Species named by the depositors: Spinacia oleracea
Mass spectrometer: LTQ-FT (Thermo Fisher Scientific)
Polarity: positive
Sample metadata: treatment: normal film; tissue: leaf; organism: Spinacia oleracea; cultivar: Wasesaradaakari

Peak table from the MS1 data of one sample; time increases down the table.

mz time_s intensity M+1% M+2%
523.097 1507 2.4e5 31 -
1045.161 1507 7.5e4 45 20
691.043 1507 4.8e4 - -
522.603 1507 4.7e4 16 -
552.839 1507 4.2e4 - -
523.108 1508 9.6e6 19 2
1045.212 1508 1.3e6 48 17
261.557 1508 1.3e5 - -
691.056 1508 4.5e4 - -
614.274 1508 4.1e4 - -
789.778 1510 3.6e4 - -
1131.387 1511 3.9e4 69 26
540.613 1521 4.1e4 - -
649.235 1521 3.8e4 29 -
540.948 1526 3.8e4 - -
679.299 1535 1.6e5 30 6
523.146 1545 5.2e4 24 -
507.114 1548 6.8e5 23 3
235.181 1548 1.6e5 - -
1013.222 1548 5.3e4 52 -
268.565 1557 5.9e4 16 -
537.124 1559 5.0e6 21 2
1073.242 1559 1.3e6 46 17
268.562 1559 1.9e5 17 -
179.044 1559 1.1e5 - -
1145.402 1559 6.8e4 64 20
536.619 1559 5.8e4 15 -
614.276 1559 3.3e4 - -
235.181 1566 1.5e5 - -
572.265 1566 9.6e4 29 -
677.283 1568 4.0e4 47 -
540.948 1572 4.1e4 - -
235.181 1576 1.3e5 - -
1397.626 1590 4.7e4 72 -
1118.726 1591 4.9e4 - -
765.299 1595 4.2e4 38 -
377.217 1595 4.0e4 - -
609.146 1604 3.3e4 - -
1119.729 1607 4.3e4 - -
235.181 1615 1.5e5 17 -
1265.583 1618 1.5e5 67 29
1282.610 1618 4.8e4 51 21
1367.616 1639 4.5e5 78 28
1089.514 1639 7.9e4 67 24
679.370 1639 7.6e4 - -
1368.118 1639 7.2e4 56 -
1384.643 1639 6.0e4 - -
812.416 1639 4.0e4 - -
1385.624 1639 3.9e4 86 37
503.338 1639 3.6e4 23 -
932.783 1645 6.1e4 - -
1088.077 1645 3.5e4 - -
1235.574 1649 2.6e5 60 22
235.181 1649 1.6e5 17 -
1252.600 1649 6.2e4 40 39
825.429 1649 5.5e4 43 -
1103.530 1649 5.0e4 60 21
957.472 1649 4.0e4 46 24
1253.576 1649 3.4e4 70 -
1087.577 1649 3.3e4 121 -
680.373 1649 3.3e4 19 -
932.640 1651 6.9e4 - -
932.497 1653 7.6e4 - -
932.353 1653 5.8e4 - -
932.929 1653 4.1e4 - -
260.546 1655 4.5e4 - -
691.078 1656 3.9e4 - -
173.700 1658 1.1e5 - -
521.093 1660 4.7e6 20 2
260.546 1660 1.7e5 - -
260.550 1660 5.6e4 16 -
1041.182 1661 6.5e5 53 18
235.181 1661 1.6e5 - -
1235.573 1675 4.0e5 66 27
1252.600 1675 6.1e4 57 25
1103.530 1675 4.6e4 - -
679.370 1675 4.5e4 53 -
616.291 1679 4.1e4 23 -
1103.530 1689 8.8e4 56 18
679.370 1689 3.8e4 40 -
235.181 1692 1.2e5 - -
811.419 1704 1.0e5 - -
505.098 1709 6.4e5 21 2
1009.191 1709 5.9e4 52 -
1039.203 1712 7.9e4 62 17
267.554 1713 8.3e4 - -
535.108 1715 2.4e6 22 2
235.181 1715 1.5e5 17 -
178.372 1715 4.7e4 18 -
1069.211 1717 4.4e5 53 18
1143.387 1717 3.7e4 63 35
593.115 1720 3.9e4 27 -
969.752 1742 7.8e4 - -
969.953 1742 4.1e4 - -
1409.627 1744 1.5e5 74 28
600.296 1744 5.1e4 32 -
968.950 1744 3.5e4 - -
807.960 1747 3.5e5 74 -
807.793 1747 2.6e5 105 -
969.551 1747 9.4e4 10 -
969.351 1747 8.8e4 - -
807.626 1747 8.1e4 - -
969.151 1747 6.8e4 35 -
844.310 1753 1.8e5 78 -
844.143 1753 1.4e5 144 -
1013.171 1753 6.9e4 - -
843.974 1753 4.8e4 - -
1012.971 1754 6.3e4 18 -
1013.372 1754 4.6e4 - -
1012.770 1756 4.4e4 40 -
811.920 1785 3.6e4 - -
810.416 1787 2.7e5 - -
669.146 1795 2.0e5 31 7
235.181 1801 1.2e5 20 2
1044.967 1804 3.8e4 19 -
1045.368 1804 3.7e4 - -
1045.167 1806 3.7e4 11 -
235.181 1810 1.5e5 16 -
699.157 1813 4.5e5 35 8
235.181 1815 1.4e5 17 -
350.117 1827 3.3e4 - -
235.181 1829 1.4e5 - -
347.077 1830 3.9e4 20 -
683.162 1853 5.0e4 39 -
810.918 1865 2.3e5 - -
713.173 1873 1.7e5 35 9
992.557 1873 5.6e4 - -
992.957 1874 1.9e5 13 -
993.358 1874 1.4e5 5 -
992.756 1874 1.3e5 33 -
993.559 1874 9.8e4 - -
993.157 1876 1.8e5 9 -
793.387 1876 7.0e4 45 14
828.425 1876 4.1e4 34 -
235.181 1888 1.5e5 - -
683.162 1894 7.2e4 35 -
811.400 1910 5.3e4 40 8
610.285 1919 1.4e5 - -
235.181 1921 1.5e5 16 -
803.661 1926 3.9e4 - -
1004.075 1928 1.5e5 119 -
1003.825 1928 6.7e4 - -
1004.325 1930 1.7e5 - -
1004.827 1930 9.5e4 - -
803.461 1930 4.4e4 - -
803.862 1930 3.3e4 - -
235.181 1943 1.5e5 17 -
667.131 1948 1.1e5 32 6
811.920 1954 3.6e4 - -
697.141 1970 2.7e5 35 7
235.181 1973 1.3e5 - -
235.181 1982 1.4e5 - -
649.344 1986 4.6e5 32 5
666.371 1986 1.5e5 33 6
631.334 1986 9.9e4 27 -
235.181 1990 1.5e5 16 -
649.344 2022 6.3e5 33 6
666.371 2022 1.7e5 34 6
487.291 2022 3.8e4 29 -
235.181 2028 1.6e5 - -
651.136 2030 3.4e4 30 -
235.181 2031 1.3e5 - -
711.157 2033 8.2e4 33 9
681.146 2055 1.0e5 36 5
540.948 2064 6.1e4 - -
235.181 2071 1.5e5 - -
839.430 2082 3.7e4 35 -
825.392 2086 6.3e4 43 12
235.181 2106 1.4e5 17 -
235.181 2120 1.5e5 - -
609.282 2140 4.0e5 - -
235.181 2142 1.5e5 16 -
1091.819 2159 4.6e4 - -
1092.320 2161 1.3e5 22 -
1092.070 2161 1.1e5 100 -
1092.821 2161 8.4e4 14 -
1455.424 2161 3.3e4 250 -
1118.727 2178 7.6e4 - -
677.375 2180 2.2e6 33 6
694.402 2180 3.2e5 41 7
659.366 2180 2.7e5 36 6
1353.747 2180 1.3e5 76 31
515.323 2180 9.5e4 31 -
497.312 2180 9.4e4 27 -
338.687 2180 6.7e4 - -
353.269 2180 5.9e4 24 -
1370.774 2180 5.1e4 81 31
1285.653 2180 4.2e4 84 37
1335.739 2180 3.7e4 65 -
235.181 2184 1.7e5 - -
1232.361 2184 7.2e4 267 -
809.397 2186 1.8e5 - -
826.425 2188 3.3e4 38 -
823.377 2190 1.4e5 44 10
762.213 2199 3.7e4 42 99
387.181 2199 3.6e4 19 -
487.291 2214 1.2e5 24 -
469.280 2214 1.1e5 25 -
504.318 2214 6.3e4 21 -
614.302 2218 4.4e4 - -
1163.658 2218 3.6e4 48 -
552.877 2218 3.5e4 - -
677.375 2220 1.7e6 32 7
694.402 2220 3.6e5 37 11
515.322 2220 2.1e5 32 5
254.090 2220 1.9e5 16 -
353.269 2220 7.0e4 - -
338.687 2220 5.0e4 29 -
699.358 2220 3.6e4 31 -
691.072 2220 3.5e4 - -
614.288 2220 3.3e4 - -
1353.747 2222 1.9e5 76 39
659.365 2222 1.1e5 39 -
677.356 2222 7.6e4 34 6
1370.773 2222 6.6e4 76 41
1285.652 2222 4.4e4 83 38
736.413 2222 4.2e4 36 -
614.264 2222 3.3e4 - -
253.086 2223 2.2e6 15 1
505.165 2223 2.2e5 30 6
929.456 2223 8.5e4 46 24
126.543 2223 6.5e4 - -
691.053 2223 3.6e4 - -
614.274 2225 4.4e4 - -
552.848 2225 4.1e4 - -
599.411 2242 6.4e4 43 13
235.181 2245 1.5e5 - -
476.278 2245 1.3e5 25 -
962.563 2247 3.7e4 47 15
487.291 2249 3.3e5 24 2
504.318 2249 1.2e5 24 -
325.238 2249 3.8e4 18 -
973.577 2249 3.4e4 64 -
364.321 2251 6.3e4 38 -
476.278 2283 5.7e5 22 2
679.392 2308 5.5e4 34 -
235.181 2311 1.6e5 - -
540.614 2319 7.5e4 78 -
518.325 2343 1.9e5 25 -
235.181 2350 1.7e5 14 -
679.392 2352 3.7e4 36 -
423.275 2366 6.1e4 24 17
1102.823 2386 4.1e4 40 -
1126.603 2386 4.0e4 68 27
518.325 2388 8.2e5 26 3
478.293 2391 4.8e5 21 2
599.411 2394 2.1e5 40 8
284.332 2397 5.2e4 19 -
655.391 2402 3.4e5 30 6
672.418 2402 8.4e4 37 8
235.181 2404 1.5e5 15 -
637.381 2404 5.1e4 35 -
617.503 2413 4.8e4 42 -
793.403 2432 3.5e4 45 -
478.293 2433 8.9e5 20 2
705.583 2433 6.8e4 15 -
955.583 2433 5.0e4 65 12
532.349 2445 6.0e4 29 -
497.312 2447 8.9e4 28 -
515.323 2447 8.7e4 32 -
744.556 2452 1.2e5 - -
655.392 2459 1.9e5 32 6
672.418 2459 6.5e4 34 -
235.181 2477 1.6e5 - -
1119.731 2481 4.7e4 46 -
515.322 2482 6.6e5 25 3
532.349 2482 2.1e5 27 4
1029.640 2482 1.4e5 56 24
353.269 2482 1.1e5 20 -
1046.667 2482 9.2e4 52 18
1123.600 2482 5.8e4 71 26
574.360 2482 3.6e4 29 -
497.312 2484 6.4e4 37 -
745.559 2495 5.5e4 - -
235.181 2499 1.2e5 - -
583.415 2500 8.6e5 40 8
703.555 2503 3.5e4 47 -
454.294 2510 5.4e4 23 -
763.512 2522 3.9e4 - -
703.576 2525 8.3e5 39 -
673.566 2525 8.1e4 42 11
520.341 2532 3.2e5 25 3
762.509 2535 8.2e4 - -
857.520 2540 6.0e4 - -
235.181 2549 1.5e5 16 -
758.572 2551 5.2e4 - -
227.147 2568 4.3e4 - -
454.293 2569 1.3e6 19 1
907.581 2569 1.1e5 41 13
227.146 2569 4.7e4 - -
235.181 2577 1.5e5 14 -
1039.678 2588 4.4e4 55 19
520.340 2590 8.3e5 23 3
1128.619 2590 4.0e4 67 25
520.329 2591 3.4e4 30 -
540.948 2609 5.7e4 - -
480.309 2643 1.1e5 22 4
235.181 2651 1.4e5 18 -
235.181 2669 1.2e5 - -
235.181 2684 1.5e5 - -
540.948 2715 5.0e4 - -
782.571 2726 7.3e5 43 10
235.181 2729 1.4e5 - -
794.572 2753 4.3e4 - -
235.181 2759 1.1e5 - -
235.181 2800 1.3e5 - -
757.559 2831 1.1e5 - -
759.640 2831 6.0e4 49 14
235.181 2873 1.2e5 19 -
756.556 2905 2.4e5 - -
1132.744 2924 3.7e4 - -
496.341 2933 1.1e5 - -
378.036 3031 2.5e5 14 29
376.038 3031 2.5e5 - -
1139.656 3031 1.2e5 60 28
896.774 3031 8.9e4 61 19
879.747 3031 5.3e4 65 22
308.001 3031 4.2e4 - -
1488.025 3031 4.2e4 103 54
309.998 3031 3.8e4 20 37
235.181 3032 1.8e5 15 -
619.437 3034 4.1e4 55 -
308.001 3052 3.6e4 15 -
619.437 3067 6.9e4 43 7
308.001 3076 4.1e4 - -
235.181 3087 1.7e5 - -
308.001 3111 4.9e4 - -
309.998 3113 4.2e4 - -
607.257 3159 4.9e4 31 -
1123.680 3161 4.7e5 62 22
308.001 3167 3.7e4 - -
617.421 3199 7.3e4 42 9
599.411 3201 3.4e5 36 7
601.427 3218 6.3e4 45 9
583.416 3240 4.6e4 46 -
235.181 3255 1.4e5 - -
585.453 3275 7.6e4 41 7
1132.743 3277 4.8e4 - -
926.587 3281 5.6e4 - -
1038.489 3296 6.1e4 79 105
897.629 3298 1.5e5 59 17
764.540 3298 5.2e4 56 -
750.524 3298 4.8e4 51 10
235.181 3303 2.1e5 6 -
609.281 3305 1.9e6 31 5
810.416 3305 1.5e6 89 -
540.614 3305 3.8e5 75 -
1101.701 3305 2.2e5 60 25
350.118 3305 8.9e4 14 -
405.207 3305 5.5e4 - -
304.640 3305 4.9e4 20 -
405.458 3305 4.4e4 - -
203.098 3305 4.2e4 27 -
308.001 3306 2.7e5 12 95
311.995 3306 7.6e4 - -
